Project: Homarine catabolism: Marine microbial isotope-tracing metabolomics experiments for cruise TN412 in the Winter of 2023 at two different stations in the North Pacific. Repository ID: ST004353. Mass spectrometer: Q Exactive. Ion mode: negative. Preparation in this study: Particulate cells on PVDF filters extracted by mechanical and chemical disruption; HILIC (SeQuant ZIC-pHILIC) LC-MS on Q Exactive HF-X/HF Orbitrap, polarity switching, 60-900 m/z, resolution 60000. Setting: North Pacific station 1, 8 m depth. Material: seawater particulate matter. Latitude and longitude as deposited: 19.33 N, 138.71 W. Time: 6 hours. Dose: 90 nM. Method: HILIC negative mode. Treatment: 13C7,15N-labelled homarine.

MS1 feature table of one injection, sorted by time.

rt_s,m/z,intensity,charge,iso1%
95,137.054,6.1e4,-,-
95,87.008,5.1e4,-,-
95,184.967,4.4e4,-,-
95,120.043,4.2e4,-,-
96,171.138,2.8e5,-,-
96,116.927,1.9e5,-,-
96,85.028,1.8e5,-,-
96,449.203,1.3e5,-,-
96,126.066,5.3e4,-,-
97,211.073,9.3e4,-,-
97,165.041,6.8e4,-,-
97,99.055,6.2e4,-,-
97,187.098,6.2e4,-,-
97,227.093,5.9e4,-,-
97,78.918,4.7e4,-,-
97,226.110,4.4e4,-,-
98,61.001,2.6e5,-,-
98,188.057,1.6e5,-,-
98,225.113,7.2e4,-,-
98,148.070,6.8e4,-,-
99,288.998,8.5e4,-,-
100,173.118,1.2e5,-,-
100,151.070,5.4e4,-,-
100,473.283,5.2e4,-,-
101,199.098,7.9e4,-,-
101,149.054,5.4e4,-,-
101,149.071,5.4e4,-,-
101,82.048,4.9e4,-,-
101,176.046,4.1e4,-,-
102,199.043,1.7e5,-,-
102,139.062,6.4e4,-,-
102,239.140,5.8e4,-,-
103,129.045,6.7e4,-,-
103,80.916,5.8e4,-,-
103,100.003,5.0e4,-,-
103,68.024,4.5e4,-,-
105,177.091,1.9e5,-,-
105,89.042,4.3e4,-,-
106,271.086,7.6e4,-,-
106,119.043,5.0e4,-,-
107,61.001,3.1e5,-,-
107,123.019,8.5e4,-,-
107,173.022,8.4e4,-,-
107,377.983,4.3e4,-,-
107,143.107,3.9e5,-,-
107,319.140,3.1e5,-,-
107,179.093,7.1e4,-,-
107,92.026,5.4e4,-,-
108,76.003,6.1e4,-,-
108,83.043,5.3e4,-,-
109,179.034,1.2e5,-,-
109,151.039,7.8e4,-,-
109,154.061,5.6e4,-,-
109,215.009,5.4e4,-,-
109,160.084,4.6e4,-,-
111,214.968,8.0e4,-,-
112,160.087,9.1e4,-,-
112,311.187,6.1e4,-,-
112,97.003,4.3e4,-,-
113,61.004,6.9e4,-,-
114,159.007,5.5e4,-,-
115,138.066,4.7e5,-,-
115,125.035,1.8e5,-,-
115,165.019,7.4e4,-,-
115,100.003,4.6e4,-,-
115,72.992,4.6e4,-,-
115,215.068,4.3e4,-,-
116,151.062,1.5e5,-,-
116,152.046,1.4e5,-,-
116,228.089,1.3e5,-,-
116,151.050,8.8e4,-,-
116,139.050,8.8e4,-,-
116,112.039,8.6e4,-,-
116,117.091,8.5e4,-,-
116,178.073,7.4e4,-,-
116,215.093,7.4e4,-,-
116,80.024,6.6e4,-,-
116,164.057,6.5e4,-,-
116,180.077,6.4e4,-,-
116,176.046,6.3e4,-,-
116,153.066,5.1e4,-,-
116,175.098,5.1e4,-,-
116,231.100,5.0e4,-,-
116,232.084,4.9e4,-,-
116,218.068,4.9e4,-,-
116,253.085,4.8e4,-,-
116,99.055,4.8e4,-,-
116,97.051,4.4e4,-,-
117,158.911,2.1e5,-,-
117,160.911,1.8e5,-,-
117,113.035,1.2e5,-,-
117,149.054,7.3e4,-,-
117,255.100,7.1e4,-,-
117,224.094,6.0e4,-,-
117,187.098,5.8e4,-,-
117,212.017,5.5e4,-,-
117,148.087,5.0e4,-,-
117,135.044,5.0e4,-,-
118,65.997,4.6e5,-,-
118,175.062,4.3e5,-,-
